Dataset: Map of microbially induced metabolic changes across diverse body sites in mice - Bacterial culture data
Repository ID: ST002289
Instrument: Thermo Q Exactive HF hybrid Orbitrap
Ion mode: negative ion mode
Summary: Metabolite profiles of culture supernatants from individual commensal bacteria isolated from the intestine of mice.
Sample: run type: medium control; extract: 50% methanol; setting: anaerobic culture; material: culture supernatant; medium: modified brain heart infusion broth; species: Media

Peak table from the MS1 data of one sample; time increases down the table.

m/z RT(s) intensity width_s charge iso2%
157.900 44 1.0e5 5 1 -
114.933 44 9.9e4 7 - -
180.889 44 1.4e4 5 - -
158.900 44 1.0e4 7 - -
118.926 45 4.5e4 5 - -
186.924 45 2.3e4 4 - -
140.931 45 1.6e4 4 - -
61.988 46 8.1e4 8 - -
316.777 46 7.8e4 5 1 7
226.829 46 5.8e4 4 - -
399.699 46 4.8e4 5 - -
416.702 46 3.4e4 5 - -
400.700 46 2.2e4 5 - -
214.858 46 1.7e4 5 - -
229.936 46 1.7e4 8 - -
417.702 46 1.7e4 5 - -
328.777 46 1.4e4 5 1 -
284.840 46 1.4e4 5 1 -
314.783 46 1.2e4 5 - -
257.855 46 1.2e4 6 - -
397.705 46 1.1e4 5 1 -
157.870 46 1.1e4 4 - -
116.905 46 1.0e4 4 - -
183.897 47 7.1e4 5 - -
275.832 47 6.2e4 5 - -
154.980 47 5.0e4 3 - -
217.853 47 3.9e4 6 1 -
277.830 47 2.9e4 5 - -
299.775 47 2.1e4 7 - -
57.975 47 2.0e4 5 - -
273.977 47 1.6e4 4 - -
234.927 47 1.3e4 4 - -
185.895 47 2.8e4 4 - -
137.904 47 2.7e4 5 - -
206.903 47 2.1e4 5 - -
185.894 47 1.7e4 5 - -
139.903 47 1.4e4 4 - -
187.892 47 1.1e4 3 - -
252.878 47 1.1e4 3 - -
275.884 47 1.0e4 3 - -
224.802 48 8.8e4 5 - -
178.879 48 7.4e4 4 - -
249.807 48 4.9e4 4 - -
157.871 48 4.8e4 4 - -
151.947 48 3.8e4 3 - -
121.912 48 3.7e4 3 - -
180.878 48 3.6e4 4 - -
118.926 48 3.5e4 5 - -
157.870 48 3.3e4 5 - -
215.001 48 3.1e4 4 - -
226.801 48 2.8e4 5 - -
190.841 48 2.6e4 3 - -
234.831 48 2.4e4 3 - -
152.925 48 2.2e4 4 - -
93.009 48 2.1e4 6 - -
98.906 48 1.8e4 4 - -
161.913 48 1.5e4 5 - -
159.886 48 1.4e4 3 - -
64.945 48 1.3e4 4 - -
344.813 48 1.3e4 4 - -
200.850 48 1.2e4 14 - -
174.925 48 1.2e4 6 - -
277.019 48 1.1e4 3 - -
356.860 48 1.0e4 4 - -
217.016 49 8.2e4 3 - -
108.935 49 8.2e4 6 - -
318.736 49 6.8e4 9 - -
138.019 49 5.5e4 3 - -
110.933 49 3.3e4 5 - -
226.799 49 1.9e4 5 - -
131.071 50 6.9e4 2 - -
100.926 50 5.9e4 2 - -
106.041 50 1.9e4 4 - -
160.918 50 1.8e4 3 - -
178.050 50 1.3e4 11 - -
136.051 50 1.3e4 5 - -
138.055 50 5.6e4 2 - -
189.920 50 5.4e4 3 - -
454.983 50 4.5e4 2 - -
127.039 50 4.3e4 3 - -
101.941 50 3.0e4 4 - -
97.931 50 2.8e4 11 - -
145.930 50 2.2e4 4 - -
146.927 50 2.1e4 5 - -
83.025 50 1.8e4 4 - -
118.924 50 1.6e4 15 - -
83.930 50 1.6e4 9 - -
101.924 50 1.3e4 11 - -
145.050 51 8.5e4 4 1 -
125.024 51 7.7e4 3 - -
329.232 51 4.6e4 8 1 -
117.055 51 4.1e4 3 - -
214.107 51 2.8e4 2 - -
100.952 51 2.2e4 11 - -
124.040 51 1.8e4 3 - -
208.097 51 1.6e4 3 - -
235.925 51 1.4e4 11 - -
173.081 51 1.4e4 5 - -
100.914 52 2.6e4 11 - -
310.840 52 2.1e4 12 - -
237.816 52 1.2e4 5 - -
314.833 52 1.2e4 9 - -
244.847 53 9.8e4 5 - -
122.024 53 3.5e4 3 - -
235.819 53 3.5e4 13 - -
162.055 53 2.5e4 10 - -
245.847 53 2.2e4 5 - -
232.824 53 1.7e4 12 - -
269.787 53 1.2e4 9 - -
334.743 53 1.1e4 4 - -
140.035 54 5.7e4 6 - -
110.024 54 4.0e4 5 - -
110.035 54 2.2e4 10 - -
214.086 54 2.1e4 5 - -
184.061 54 1.5e4 7 - -
225.112 54 1.5e4 7 - -
440.968 54 3.6e4 2 - -
187.097 54 2.9e4 4 - -
153.030 54 1.3e4 3 - -
289.972 54 1.2e4 4 - -
328.956 54 1.0e4 4 - -
161.045 55 9.7e4 4 - -
229.032 55 9.5e4 4 1 -
109.029 55 8.3e4 3 - -
260.969 55 7.5e4 4 1 -
100.926 55 4.8e4 6 - -
153.019 55 2.3e4 3 - -
114.019 55 1.9e4 3 - -
139.944 55 1.6e4 6 - -
305.967 55 1.2e4 4 - -
323.882 55 1.1e4 3 - -
202.964 56 3.7e4 4 - -
171.027 56 2.9e4 3 - -
84.009 56 2.9e4 4 - -
146.927 56 2.3e4 5 - -
157.967 56 2.1e4 3 - -
300.016 56 2.1e4 2 - -
185.962 56 2.0e4 6 - -
268.079 56 1.9e4 4 - -
244.849 56 1.2e4 8 - -
360.932 56 1.1e4 2 - -
283.074 56 1.1e4 3 - -
157.930 56 1.0e4 4 - -
183.933 57 8.8e4 11 1 -
146.938 57 8.7e4 11 - -
200.128 57 8.0e4 4 1 -
163.039 57 6.1e4 5 1 -
128.035 57 6.1e4 6 1 -
128.959 57 4.3e4 6 - -
201.801 57 3.8e4 8 - -
100.926 57 3.7e4 3 - -
197.044 57 2.6e4 4 - -
309.144 57 1.9e4 5 - -
137.024 57 1.6e4 8 - -
116.035 57 1.2e4 8 - -
246.846 57 1.2e4 9 - -
87.008 57 1.2e4 15 - -
131.034 57 6.5e4 5 - -
297.732 57 4.1e4 6 1 48
295.734 57 2.8e4 6 1 -
137.035 57 2.8e4 15 - -
318.206 57 2.3e4 5 1 -
193.814 57 1.9e4 9 - -
172.079 57 1.1e4 5 - -
233.048 58 3.7e4 5 - -
253.792 58 2.4e4 7 - -
100.914 58 2.2e4 5 - -
155.011 58 1.9e4 5 - -
245.895 58 1.8e4 5 - -
182.988 58 1.7e4 7 - -
257.818 58 1.2e4 11 - -
279.875 58 1.1e4 5 - -
117.918 59 9.9e4 68 - -
236.816 59 5.0e4 13 - -
201.956 59 3.8e4 7 - -
155.865 59 2.7e4 10 - -
243.898 59 2.4e4 5 - -
330.103 59 2.1e4 14 1 -
255.789 59 1.5e4 7 - -
255.821 59 1.2e4 14 - -
153.868 60 4.4e4 13 - -
115.897 60 2.4e4 6 - -
119.034 60 2.3e4 6 - -
194.905 60 2.1e4 15 - -
71.013 60 1.7e4 5 - -
124.040 60 1.7e4 5 - -
207.050 60 1.4e4 9 - -
144.891 60 1.4e4 16 - -
110.998 60 1.6e4 4 - -
61.988 61 4.3e4 14 - -
100.952 61 3.0e4 14 - -
111.041 61 1.8e4 8 - -
93.009 61 1.6e4 6 - -
203.001 62 3.4e4 8 1 -
100.926 62 2.1e4 5 - -
172.946 62 1.5e4 8 - -
134.864 63 5.6e4 20 - -
188.985 63 5.4e4 7 1 6
157.011 63 4.5e4 7 - -
118.004 63 4.1e4 8 - -
